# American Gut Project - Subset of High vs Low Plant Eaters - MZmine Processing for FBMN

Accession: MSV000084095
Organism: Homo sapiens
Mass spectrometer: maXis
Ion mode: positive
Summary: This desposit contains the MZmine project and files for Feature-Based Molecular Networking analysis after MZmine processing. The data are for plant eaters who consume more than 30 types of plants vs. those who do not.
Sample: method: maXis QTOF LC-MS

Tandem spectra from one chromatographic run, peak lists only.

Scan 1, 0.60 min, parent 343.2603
{"moz": [89.0610, 95.0840, 133.0887, 137.0963, 154.1240, 155.1255, 172.1340, 173.1382, 327.2024],
 "y": [43, 21, 49, 80, 227, 21, 999, 101, 35]}

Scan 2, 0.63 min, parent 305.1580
{"moz": [97.0303, 112.9668, 114.0530, 119.0880, 136.0765, 136.1138, 154.1238, 187.0600, 194.1156, 201.0069, 204.0028, 206.1609, 222.1532, 226.1030, 228.1116, 229.9619, 230.0304, 244.1552, 250.1452, 253.8802, 259.1597, 263.9074, 264.2010, 268.1533, 282.8843, 286.1659, 287.1654, 305.1570],
 "y": [56, 27, 25, 46, 24, 25, 112, 33, 24, 24, 26, 30, 23, 28, 29, 34, 26, 24, 63, 25, 41, 51, 27, 41, 27, 319, 56, 999]}

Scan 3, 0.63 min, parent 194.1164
{"moz": [86.0977, 99.9877, 107.0734, 110.9510, 118.9438, 131.0039, 135.0234, 135.0445, 148.9937, 150.0890, 162.0966, 164.9795, 176.1048, 177.0905, 194.1170],
 "y": [33, 43, 44, 52, 41, 47, 37, 95, 44, 48, 40, 71, 107, 48, 999]}

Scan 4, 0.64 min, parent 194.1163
{"moz": [95.0483, 97.0076, 105.0433, 108.9659, 133.0537, 133.0815, 135.0413, 148.9915, 150.0591, 164.9875, 170.0632, 176.1061, 188.0753, 194.1161],
 "y": [80, 41, 102, 109, 84, 105, 178, 105, 77, 139, 82, 237, 68, 999]}

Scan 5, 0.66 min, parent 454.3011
{"moz": [95.0843, 133.0852, 136.1109, 137.0980, 154.1237, 155.1256, 172.1337, 173.1381],
 "y": [27, 23, 23, 179, 287, 35, 999, 73]}

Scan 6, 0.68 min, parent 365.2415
{"moz": [137.0964, 154.1207, 166.1237, 172.1344, 173.1379, 176.1029, 194.1158, 195.1192, 212.1220, 363.1630],
 "y": [30, 44, 21, 287, 64, 36, 999, 80, 22, 90]}

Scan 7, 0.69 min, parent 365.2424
{"moz": [154.1249, 172.1352, 194.1159, 195.1204, 206.9099, 212.1244, 235.1505, 321.1226, 346.1837, 363.1623],
 "y": [83, 339, 999, 78, 21, 38, 20, 21, 23, 122]}

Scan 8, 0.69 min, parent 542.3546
{"moz": [80.0559, 89.0607, 102.0686, 124.0818, 133.0874, 137.0967, 154.1235, 155.1025, 155.1257, 172.1344, 173.1362, 177.1123, 539.2653],
 "y": [44, 113, 73, 67, 148, 97, 292, 54, 40, 999, 77, 27, 29]}

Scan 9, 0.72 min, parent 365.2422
{"moz": [137.0950, 154.1238, 172.1351, 176.1027, 194.1154, 195.1211, 363.1635],
 "y": [20, 85, 326, 51, 999, 59, 82]}

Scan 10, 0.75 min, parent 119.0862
{"moz": [90.8969, 91.0543, 119.0870],
 "y": [49, 269, 999]}

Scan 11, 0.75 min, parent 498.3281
{"moz": [89.0597, 102.0678, 124.0821, 133.0855, 137.0970, 154.1236, 155.1252, 172.1343, 173.1357, 495.2373, 496.2440],
 "y": [71, 34, 21, 50, 80, 267, 20, 999, 71, 24, 21]}

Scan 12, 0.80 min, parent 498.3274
{"moz": [80.0557, 89.0605, 102.0689, 109.1026, 115.0541, 120.0781, 133.0874, 136.1125, 137.0959, 154.1223, 155.1007, 155.1276, 172.1339, 173.1375, 221.1422, 327.1943, 495.2432, 496.2574],
 "y": [49, 151, 89, 35, 23, 21, 95, 32, 132, 312, 20, 39, 999, 120, 24, 32, 67, 24]}

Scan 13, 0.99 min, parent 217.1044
{"moz": [87.0439, 90.9474, 144.0841, 145.0868, 147.9916, 149.0115, 158.0558, 167.9934, 169.0810, 176.9860, 179.0622, 183.0196, 193.0981, 198.0570, 199.1344, 213.0475, 217.1055],
 "y": [62, 60, 64, 92, 76, 86, 84, 60, 44, 60, 76, 24, 121, 56, 54, 78, 999]}

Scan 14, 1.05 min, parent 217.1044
{"moz": [127.0915, 139.0388, 141.0507, 144.0813, 146.0945, 155.9756, 169.9521, 175.9794, 190.9114, 203.0503, 205.9290, 209.0496, 217.1058],
 "y": [95, 155, 71, 381, 98, 131, 52, 71, 87, 101, 117, 117, 999]}

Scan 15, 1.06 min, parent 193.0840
{"moz": [95.0842, 124.0421, 126.9655, 134.0615, 135.0402, 135.0785, 143.9476, 150.0905, 151.0411, 162.0955, 164.9863, 168.9799, 169.9761, 178.9952, 181.0748, 191.0651, 193.0841],
 "y": [125, 104, 104, 82, 50, 165, 132, 122, 97, 136, 236, 104, 143, 61, 143, 82, 999]}

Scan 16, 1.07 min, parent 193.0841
{"moz": [83.0509, 89.0593, 102.9471, 116.9675, 134.9741, 135.0465, 148.9859, 150.0882, 150.9385, 152.9760, 164.9824, 174.0933, 175.0965, 178.0742, 181.0752, 193.0826],
 "y": [400, 320, 300, 400, 260, 340, 639, 769, 300, 330, 270, 290, 380, 250, 310, 999]}

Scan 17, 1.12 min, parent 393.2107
{"moz": [95.0601, 121.0280, 133.9691, 146.9912, 154.1251, 154.9957, 173.0205, 180.1405, 184.9878, 224.9244, 238.0707, 249.2567, 256.0999, 270.0912, 304.9991, 308.0428, 309.1725, 318.9790, 327.2371, 328.1721, 336.1726, 336.8121, 339.8232, 339.9081, 347.1841, 367.8225, 391.1318, 393.2106],
 "y": [25, 22, 25, 29, 24, 21, 21, 24, 24, 34, 21, 23, 31, 28, 34, 25, 21, 23, 34, 23, 23, 34, 32, 21, 45, 26, 24, 999]}

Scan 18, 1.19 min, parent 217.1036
{"moz": [143.0741, 144.0814, 145.0830, 146.0027, 150.9737, 156.0815, 170.0595, 171.0827, 173.0812, 184.9328, 195.9832, 217.1034],
 "y": [65, 609, 179, 34, 80, 63, 80, 73, 92, 87, 95, 999]}

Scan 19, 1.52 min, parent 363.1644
{"moz": [113.0287, 131.0268, 135.0457, 147.0445, 149.1135, 172.1346, 174.0254, 219.1206, 219.1503, 226.9768, 235.1067, 239.2311, 245.1899, 247.1548, 248.9020, 251.0683, 278.0118, 284.9759, 292.9263, 299.1030, 301.0333, 305.1570, 316.8934, 317.1939, 327.0459, 328.8789, 337.2161, 363.1645],
 "y": [30, 34, 25, 33, 48, 24, 26, 37, 29, 34, 34, 32, 39, 36, 38, 30, 53, 42, 35, 36, 43, 275, 28, 27, 29, 28, 25, 999]}

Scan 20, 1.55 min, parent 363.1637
{"moz": [97.1022, 137.0616, 142.9563, 143.0463, 152.9008, 155.0766, 155.9382, 180.1401, 191.0639, 206.0723, 216.1208, 219.1514, 223.0685, 237.0794, 240.1655, 245.0875, 279.1438, 302.1301, 303.8798, 305.1615, 307.8810, 315.0102, 317.1641, 335.2609, 339.2188, 341.1652, 342.9460, 363.1626],
 "y": [30, 35, 35, 34, 35, 44, 43, 33, 34, 49, 49, 33, 36, 26, 34, 32, 24, 22, 48, 94, 43, 22, 27, 27, 68, 25, 40, 999]}

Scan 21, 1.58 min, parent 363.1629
{"moz": [85.0413, 121.1011, 127.0993, 136.0503, 137.0257, 148.0785, 158.0572, 168.9213, 173.1400, 191.0362, 191.1868, 192.0893, 195.0152, 197.0932, 216.1350, 232.0431, 255.0620, 305.1555, 306.1614, 307.1264, 309.8646, 316.3809, 327.1022, 337.2055, 339.7922, 340.9244, 361.1749, 363.1595],
 "y": [65, 49, 52, 72, 51, 79, 55, 68, 46, 56, 68, 52, 42, 49, 39, 48, 53, 186, 51, 46, 44, 41, 48, 42, 44, 61, 46, 999]}

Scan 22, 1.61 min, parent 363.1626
{"moz": [141.1032, 162.0559, 163.0405, 168.0788, 175.0400, 176.0057, 180.0766, 185.9904, 186.9644, 203.8478, 208.1038, 233.0457, 233.0832, 247.0734, 257.0905, 266.8748, 275.1039, 301.1495, 305.1449, 315.1931, 317.1390, 322.2090, 333.6847, 337.2007, 341.2256, 342.0056, 361.0869, 363.1620],
 "y": [64, 62, 64, 97, 62, 84, 64, 84, 55, 102, 92, 72, 99, 97, 55, 77, 59, 82, 134, 79, 154, 67, 55, 62, 77, 67, 64, 999]}

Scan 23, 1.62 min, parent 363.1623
{"moz": [83.0854, 141.0726, 170.1063, 182.1697, 205.0667, 226.1208, 226.8954, 234.1453, 237.0613, 250.1070, 281.0108, 283.0651, 283.2646, 285.8258, 294.9265, 305.1584, 317.1711, 323.0195, 331.1950, 334.2506, 336.1948, 343.1668, 345.1658, 346.1925, 353.1988, 361.1347, 361.1740, 363.1625],
 "y": [86, 61, 61, 69, 51, 65, 57, 86, 82, 82, 73, 69, 86, 57, 63, 104, 65, 61, 55, 77, 67, 53, 67, 75, 69, 57, 65, 999]}

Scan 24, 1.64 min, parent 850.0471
{"moz": [121.9958, 185.9538, 210.9181, 228.9144, 237.9698, 243.9392, 245.9351, 246.9182, 266.9231, 288.0199, 297.0032, 319.9550, 359.9481, 379.0146, 431.9490, 451.9619, 485.1760, 523.9561, 563.9548, 583.9720, 639.5200, 675.9746, 689.9088, 733.2770, 802.3660, 807.9980, 809.0034, 850.0438],
 "y": [31, 36, 30, 65, 29, 39, 133, 98, 33, 29, 30, 36, 42, 28, 35, 50, 43, 36, 45, 64, 31, 117, 29, 36, 31, 999, 107, 158]}

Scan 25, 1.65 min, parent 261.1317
{"moz": [113.0731, 149.0139, 172.9514, 188.0739, 190.1073, 203.1042, 217.1600, 237.0075, 237.0634],
 "y": [574, 425, 999, 553, 701, 531, 617, 510, 680]}

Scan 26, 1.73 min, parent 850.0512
{"moz": [88.0187, 212.9163, 227.9299, 243.9457, 245.9375, 246.9413, 299.9248, 316.9277, 353.0619, 357.9488, 374.0337, 398.9586, 431.9495, 452.9320, 460.9803, 491.2063, 523.9556, 543.9567, 557.2664, 583.9743, 675.9855, 676.2209, 693.9904, 696.0022, 807.9966, 809.0024, 810.0080, 850.0461],
 "y": [44, 41, 68, 75, 175, 55, 78, 62, 41, 55, 35, 42, 57, 37, 68, 46, 77, 101, 55, 43, 155, 48, 99, 39, 999, 392, 97, 77]}

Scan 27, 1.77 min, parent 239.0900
{"moz": [83.0877, 95.0810, 125.0708, 133.0831, 168.9489, 169.9204, 170.9383, 175.1233, 178.9902, 182.1302, 192.0534, 214.9242, 239.0912],
 "y": [91, 44, 66, 103, 66, 54, 59, 52, 32, 110, 42, 44, 999]}

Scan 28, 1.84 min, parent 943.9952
{"moz": [185.9543, 223.1368, 226.8593, 238.9539, 303.8806, 352.3686, 447.9684, 454.3153, 461.7128, 463.0726, 469.3987, 520.7488, 533.8615, 584.9634, 658.0186, 691.7019, 705.9161, 708.1228, 714.9567, 729.5440, 730.4769, 764.7681, 790.9688, 815.4821, 858.4898, 939.5389, 942.0208, 943.9882],
 "y": [51, 95, 49, 68, 97, 68, 103, 61, 51, 68, 68, 38, 72, 40, 85, 72, 38, 55, 59, 68, 46, 40, 51, 65, 57, 78, 63, 999]}

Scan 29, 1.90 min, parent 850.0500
{"moz": [166.9562, 175.9902, 209.9565, 227.8991, 227.9218, 232.9247, 236.9746, 243.9456, 245.9386, 246.9222, 248.9164, 317.9384, 426.1652, 442.8590, 471.9623, 583.9675, 611.9510, 635.9673, 675.9847, 693.9987, 696.0031, 698.9628, 734.1663, 807.9994, 808.8102, 809.0035, 845.9881, 850.0432],
 "y": [45, 33, 35, 33, 49, 35, 40, 60, 56, 74, 42, 37, 38, 32, 34, 50, 45, 32, 122, 32, 52, 35, 33, 999, 36, 229, 33, 98]}

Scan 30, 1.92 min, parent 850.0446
{"moz": [149.9467, 154.0315, 170.9878, 182.9683, 237.9457, 241.9588, 246.9208, 247.9346, 266.9354, 324.9371, 346.9782, 348.9804, 451.9321, 451.9698, 466.0159, 547.0420, 558.8967, 564.9639, 612.0864, 661.7434, 675.9811, 806.9020, 808.0007, 809.0001, 810.0103, 826.4561, 828.2922, 850.0474],
 "y": [24, 22, 25, 45, 24, 25, 53, 45, 32, 48, 27, 25, 23, 25, 23, 24, 35, 25, 28, 27, 149, 24, 999, 173, 51, 29, 27, 159]}

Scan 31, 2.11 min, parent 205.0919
{"moz": [84.0785, 100.9896, 108.9586, 120.0217, 123.1155, 126.0479, 135.0514, 136.9536, 139.0548, 157.9888, 161.0683, 163.0292, 176.0207, 180.9911, 181.0424, 181.9547, 183.0805, 184.0806, 187.1607, 188.9683, 189.0463, 205.0918],
 "y": [37, 49, 25, 32, 38, 47, 13, 23, 28, 34, 61, 102, 17, 30, 35, 64, 68, 38, 24, 25, 56, 999]}

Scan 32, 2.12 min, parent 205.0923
{"moz": [89.0589, 93.0613, 95.0826, 98.9746, 109.1000, 118.9976, 130.9650, 131.9296, 131.9761, 134.0730, 139.0527, 148.0580, 167.0250, 181.0340, 183.0800, 189.0440, 196.0849, 199.0448, 205.0928],
 "y": [57, 92, 59, 47, 63, 43, 94, 40, 56, 70, 87, 155, 45, 106, 85, 43, 76, 63, 999]}

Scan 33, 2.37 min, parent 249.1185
{"moz": [107.0872, 113.1162, 117.0637, 119.0036, 119.0743, 135.0705, 139.0546, 143.0036, 145.0182, 147.0152, 149.1074, 151.0148, 161.0596, 163.0305, 181.0356, 182.0405, 183.0743, 191.0361, 205.0411, 205.0941, 207.0541, 208.0559, 225.0706, 226.0405, 227.1005, 233.0751, 245.0875, 249.1179],
 "y": [30, 20, 22, 18, 17, 20, 27, 23, 27, 23, 30, 26, 28, 116, 108, 23, 29, 25, 30, 49, 147, 35, 42, 34, 35, 69, 23, 999]}

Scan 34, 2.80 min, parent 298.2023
{"moz": [81.0334, 95.0838, 99.0448, 101.0597, 102.0630, 109.1028, 119.0682, 125.0583, 133.0991, 145.0880, 151.1548, 153.9448, 154.1238, 155.1262, 156.1281, 169.0730, 172.1352, 180.1381, 193.1377, 195.1199, 201.1036, 202.0935, 211.0637, 214.1149, 223.0907, 252.1577, 296.1867, 298.1986],
 "y": [27, 25, 83, 37, 27, 40, 30, 25, 26, 114, 30, 30, 999, 138, 52, 24, 44, 265, 24, 28, 33, 27, 41, 24, 25, 53, 32, 67]}

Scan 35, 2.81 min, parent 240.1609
{"moz": [87.0428, 89.0585, 95.0859, 109.1006, 119.0841, 137.0971, 152.1082, 154.1239, 155.1273, 163.1733, 168.1405, 178.1248, 180.1402, 194.1239, 196.1341, 197.1384, 240.1601],
 "y": [7, 14, 9, 15, 9, 16, 5, 164, 7, 5, 18, 6, 15, 5, 248, 25, 999]}

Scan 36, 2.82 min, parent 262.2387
{"moz": [88.0764, 95.0142, 111.0741, 141.0847, 143.1404, 156.1724, 169.8726, 172.1167, 189.0874, 192.1416, 199.0689, 200.2058, 209.8392, 217.0900, 218.1562, 223.1088, 225.1120, 236.0421, 244.2295, 262.2391],
 "y": [63, 52, 21, 54, 26, 52, 76, 63, 49, 68, 24, 267, 18, 67, 68, 36, 75, 65, 42, 999]}

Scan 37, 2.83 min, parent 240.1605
{"moz": [87.0457, 89.9827, 95.0863, 109.1030, 119.0874, 137.0979, 154.1239, 155.1245, 167.1228, 168.1395, 178.1212, 180.1411, 196.1334, 197.1396, 240.1606],
 "y": [9, 7, 12, 19, 13, 25, 151, 7, 6, 8, 11, 18, 307, 35, 999]}

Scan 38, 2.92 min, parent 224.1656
{"moz": [77.0400, 109.1036, 112.0744, 112.1102, 119.0879, 135.0975, 137.0995, 139.9080, 154.1221, 155.1266, 191.0665, 206.1559, 209.0033, 209.1475, 224.1659],
 "y": [32, 55, 33, 41, 40, 30, 67, 27, 278, 29, 58, 156, 31, 37, 999]}

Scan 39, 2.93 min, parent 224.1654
{"moz": [81.0678, 88.0742, 90.0627, 91.0550, 135.1163, 139.0632, 154.1259, 182.1546, 196.1361, 206.1550, 224.1644],
 "y": [75, 70, 80, 100, 54, 68, 148, 61, 72, 171, 999]}

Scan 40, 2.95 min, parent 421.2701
{"moz": [89.0600, 93.0717, 97.0271, 102.0685, 107.0704, 111.0737, 124.0836, 133.0882, 137.0989, 154.1216, 155.1017, 177.1152, 178.1234, 192.1384, 197.0998, 220.1339, 221.1362, 222.1376, 231.1560, 244.1599, 250.1437, 268.1544, 269.1548, 295.1599, 331.2329, 384.2614, 413.7003, 421.2707],
 "y": [263, 52, 35, 132, 42, 80, 83, 137, 37, 83, 50, 49, 40, 121, 37, 999, 167, 39, 59, 48, 242, 644, 37, 35, 118, 51, 41, 213]}

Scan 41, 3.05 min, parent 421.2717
{"moz": [80.0556, 87.0444, 89.0622, 91.0780, 102.0689, 111.0738, 115.0501, 124.0825, 133.0870, 136.1152, 138.1306, 154.1278, 161.1384, 166.1244, 168.1052, 178.1245, 220.1369, 221.1364, 223.1600, 232.1390, 250.1443, 251.1496, 268.1504, 331.2400, 373.2516, 403.2680, 404.2602, 421.2678],
 "y": [51, 62, 112, 51, 55, 64, 48, 47, 205, 44, 120, 91, 45, 999, 54, 62, 196, 44, 51, 146, 252, 63, 327, 160, 45, 121, 110, 204]}

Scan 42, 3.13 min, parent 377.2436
{"moz": [107.0857, 109.0999, 133.0832, 135.1177, 149.0542, 151.1289, 166.1256, 167.0725, 173.1039, 177.1324, 178.1233, 179.1221, 180.1403, 181.1475, 195.1531, 206.0853, 249.9996, 263.0841, 314.2314, 331.2397, 332.2452, 343.2369, 349.2539, 350.2520, 359.2387, 375.1855, 375.7327, 377.2441],
 "y": [166, 57, 50, 203, 50, 56, 163, 54, 53, 101, 505, 54, 205, 115, 181, 53, 54, 57, 71, 999, 242, 53, 483, 127, 93, 53, 79, 867]}

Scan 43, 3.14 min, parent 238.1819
{"moz": [85.0647, 89.0611, 115.0706, 119.0879, 154.1215, 208.1302, 238.1805],
 "y": [165, 228, 45, 79, 573, 161, 999]}

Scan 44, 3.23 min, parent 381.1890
{"moz": [89.1073, 121.0677, 123.0773, 126.0940, 133.1052, 145.0078, 154.1201, 161.1318, 166.1132, 170.9994, 173.1019, 178.9975, 184.0736, 192.1114, 214.1236, 229.1959, 234.1942, 238.1455, 239.1563, 261.1476, 272.1736, 297.1740, 321.1676, 322.1666, 363.1725, 364.3116, 379.1731, 381.1884],
 "y": [162, 67, 67, 67, 70, 129, 114, 135, 76, 95, 80, 72, 126, 118, 74, 65, 80, 65, 74, 160, 91, 95, 204, 67, 74, 67, 97, 999]}

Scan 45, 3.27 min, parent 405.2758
{"moz": [99.0461, 126.0559, 149.0292, 153.9959, 154.1237, 155.1269, 166.1238, 180.1405, 181.1175, 196.1327, 208.1381, 209.1357, 211.1371, 220.1353, 222.1487, 226.1443, 232.1368, 233.1374, 234.1500, 248.1787, 250.1455, 251.1432, 252.1275, 252.1603, 253.1668, 375.2654, 403.2630, 405.2768],
 "y": [47, 23, 22, 24, 999, 70, 76, 24, 23, 40, 84, 35, 22, 274, 75, 53, 71, 35, 123, 26, 215, 39, 24, 921, 104, 43, 85, 50]}

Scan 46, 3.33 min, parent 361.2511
{"moz": [81.0714, 82.0717, 98.0594, 107.0844, 109.0700, 113.0943, 120.0907, 137.0983, 137.1344, 138.1288, 139.1150, 148.1129, 154.1230, 155.1279, 160.1314, 166.1240, 177.1131, 180.1468, 193.0612, 208.1355, 211.1107, 226.9505, 233.0528, 241.1812, 276.2010, 277.2141, 359.2004, 361.2477],
 "y": [116, 94, 88, 88, 149, 188, 135, 75, 77, 257, 91, 97, 477, 179, 116, 930, 91, 155, 94, 999, 108, 157, 121, 102, 77, 83, 132, 638]}

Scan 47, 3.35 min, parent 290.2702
{"moz": [81.0696, 102.0909, 109.1009, 119.0526, 128.1072, 130.0855, 132.0790, 137.0952, 138.0901, 140.0491, 151.1477, 154.1184, 161.1334, 170.1227, 184.2229, 195.0992, 199.1325, 228.2313, 229.1902, 229.2326, 272.2574, 273.2646, 274.1959, 286.7871, 288.2065, 290.2722],
 "y": [105, 68, 219, 102, 102, 105, 94, 136, 165, 65, 148, 94, 91, 99, 108, 79, 71, 122, 91, 82, 119, 139, 68, 102, 94, 999]}

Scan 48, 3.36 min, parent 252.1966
{"moz": [83.0851, 95.0882, 99.0803, 134.0604, 138.1310, 154.1235, 155.1275, 159.1151, 235.1639],
 "y": [56, 45, 122, 67, 27, 999, 76, 45, 33]}

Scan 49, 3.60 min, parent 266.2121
{"moz": [81.0699, 85.1029, 95.0861, 105.0744, 107.0872, 109.0632, 113.0981, 114.0965, 123.1243, 131.1093, 133.0894, 137.0978, 153.0484, 154.1234, 155.1209, 156.1317, 186.1401, 191.1098, 199.8869, 225.1641, 248.2123, 249.1893, 261.0643, 266.2095],
 "y": [40, 37, 289, 51, 32, 44, 508, 56, 46, 50, 46, 40, 31, 999, 40, 27, 29, 46, 56, 27, 45, 29, 47, 136]}

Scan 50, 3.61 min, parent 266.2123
{"moz": [85.1034, 95.0864, 106.8524, 109.0989, 113.0968, 154.1241, 162.9869, 184.1706, 189.1723, 192.1424, 205.1219, 205.1537, 246.1417, 248.2033],
 "y": [160, 171, 22, 52, 504, 999, 21, 40, 97, 40, 32, 47, 40, 77]}

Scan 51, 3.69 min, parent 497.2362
{"moz": [80.0549, 87.0455, 89.0593, 95.0852, 102.0674, 107.0865, 119.0872, 120.0842, 133.0867, 147.1151, 166.0899, 171.1409, 173.1331, 175.1506, 176.1559, 189.1650, 205.0827, 219.1186, 315.1888, 316.1970, 375.2126, 377.1870, 435.2280, 437.2086, 438.2203, 495.1344, 495.2575, 497.2363],
 "y": [95, 63, 115, 41, 124, 82, 123, 69, 65, 92, 57, 102, 45, 107, 64, 54, 42, 52, 55, 85, 62, 41, 149, 198, 47, 69, 999, 887]}
